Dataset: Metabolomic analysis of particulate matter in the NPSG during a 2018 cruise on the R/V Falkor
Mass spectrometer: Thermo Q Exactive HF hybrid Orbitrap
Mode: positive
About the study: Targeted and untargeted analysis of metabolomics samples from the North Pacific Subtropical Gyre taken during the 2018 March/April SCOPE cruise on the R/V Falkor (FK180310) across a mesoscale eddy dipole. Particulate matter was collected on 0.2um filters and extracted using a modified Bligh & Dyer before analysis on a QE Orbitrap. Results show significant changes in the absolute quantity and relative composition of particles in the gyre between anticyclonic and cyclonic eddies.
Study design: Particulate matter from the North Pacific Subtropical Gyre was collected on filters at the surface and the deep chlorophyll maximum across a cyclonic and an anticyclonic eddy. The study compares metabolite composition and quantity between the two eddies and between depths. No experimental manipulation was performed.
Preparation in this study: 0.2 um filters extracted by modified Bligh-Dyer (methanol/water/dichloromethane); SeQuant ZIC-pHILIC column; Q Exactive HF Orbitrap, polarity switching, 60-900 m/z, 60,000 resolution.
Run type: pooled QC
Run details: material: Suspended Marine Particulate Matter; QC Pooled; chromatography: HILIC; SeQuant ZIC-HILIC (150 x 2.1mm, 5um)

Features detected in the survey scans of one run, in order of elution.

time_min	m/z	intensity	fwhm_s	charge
4.40	149.060	5.4e4	33	-
4.40	90.056	5.2e4	5	-
4.40	284.149	4.7e4	10	-
4.42	187.144	7.2e4	119	-
4.42	343.212	6.5e4	30	-
4.42	117.103	5.4e4	27	-
4.42	464.286	5.1e4	18	-
4.43	121.966	4.8e4	7	-
4.45	420.223	6.3e4	14	-
4.45	237.185	5.8e4	7	-
4.46	152.082	6.0e4	42	-
4.46	142.123	5.0e4	12	-
4.49	192.123	1.6e5	21	-
4.51	146.093	7.7e4	24	-
4.54	494.296	5.3e4	7	-
4.54	279.159	5.3e4	7	-
4.54	110.069	5.0e4	5	-
4.56	87.092	7.6e4	32	-
4.56	363.221	5.7e4	12	-
4.56	278.196	5.4e4	18	-
4.56	87.056	5.3e4	12	-
4.56	291.164	4.8e4	5	-
4.56	284.295	4.8e4	19	-
4.56	227.201	4.6e4	5	-
4.57	259.154	6.6e4	9	-
4.57	232.191	6.5e4	61	-
4.57	140.143	6.0e4	33	-
4.57	193.086	4.7e4	9	-
4.59	90.056	5.1e4	30	-
4.60	155.082	7.5e4	18	-
4.60	406.207	5.7e4	29	-
4.62	300.181	6.9e4	56	-
4.62	240.142	6.0e4	17	-
4.62	362.181	5.7e4	16	-
4.63	247.167	7.0e4	42	-
4.63	323.187	5.5e4	11	-
4.63	167.093	5.2e4	23	-
4.63	296.170	4.2e4	5	-
4.65	224.128	9.1e4	429	-
4.65	101.080	6.7e4	182	-
4.65	315.301	5.7e4	20	-
4.65	359.207	5.2e4	8	-
4.65	88.040	4.5e4	16	-
4.66	110.105	5.9e4	68	-
4.68	280.264	1.2e5	265	-
4.68	157.122	5.9e4	12	-
4.68	322.222	5.9e4	10	-
4.68	358.222	4.9e4	21	-
4.69	196.108	1.8e5	40	-
4.69	212.140	9.5e4	20	-
4.69	336.326	6.8e4	167	-
4.69	172.116	6.3e4	26	-
4.69	345.191	5.4e4	14	-
4.69	121.966	4.8e4	7	-
4.71	235.132	6.6e4	36	-
4.71	265.143	6.1e4	16	-
4.71	236.149	5.6e4	34	-
4.71	62.982	5.2e4	12	-
4.72	198.099	7.7e4	16	-
4.72	142.086	6.2e4	44	-
4.72	119.069	6.1e4	35	-
4.72	64.017	4.9e4	9	-
4.72	88.051	4.4e4	9	-
4.74	218.103	5.4e4	49	-
4.74	125.045	5.2e4	10	-
4.75	420.223	5.0e4	16	-
4.77	339.180	5.6e4	16	-
4.77	385.184	4.7e4	7	-
4.78	159.028	1.5e5	19	-
4.78	73.532	7.4e4	28	-
4.78	193.086	5.4e4	13	-
4.78	288.144	5.3e4	37	-
4.78	214.108	5.0e4	17	-
4.78	187.108	4.6e4	5	-
4.80	228.098	1.8e5	20	-
4.80	204.079	8.4e4	13	-
4.80	87.056	5.5e4	8	-
4.80	223.169	4.3e4	8	-
4.81	188.092	9.9e4	26	-
4.81	165.062	7.4e4	23	-
4.81	101.108	6.0e4	20	-
4.81	313.996	5.3e4	16	-
4.83	70.066	5.6e4	24	-
4.86	107.050	4.2e4	6	-
4.88	227.092	7.3e4	66	-
4.88	279.159	5.8e4	5	-
4.88	184.097	5.6e4	31	-
4.88	139.086	5.4e4	11	-
4.88	284.149	5.4e4	10	-
4.88	268.155	5.4e4	8	-
4.88	278.196	5.2e4	15	-
4.88	248.186	4.4e4	11	-
4.88	237.160	4.2e4	7	-
4.89	369.189	5.9e4	24	-
4.89	265.143	5.5e4	8	-
4.89	117.103	5.0e4	16	-
4.89	241.004	4.9e4	16	-
4.89	476.285	4.6e4	16	-
4.91	150.078	9.9e4	20	-
4.91	310.310	6.1e4	34	-
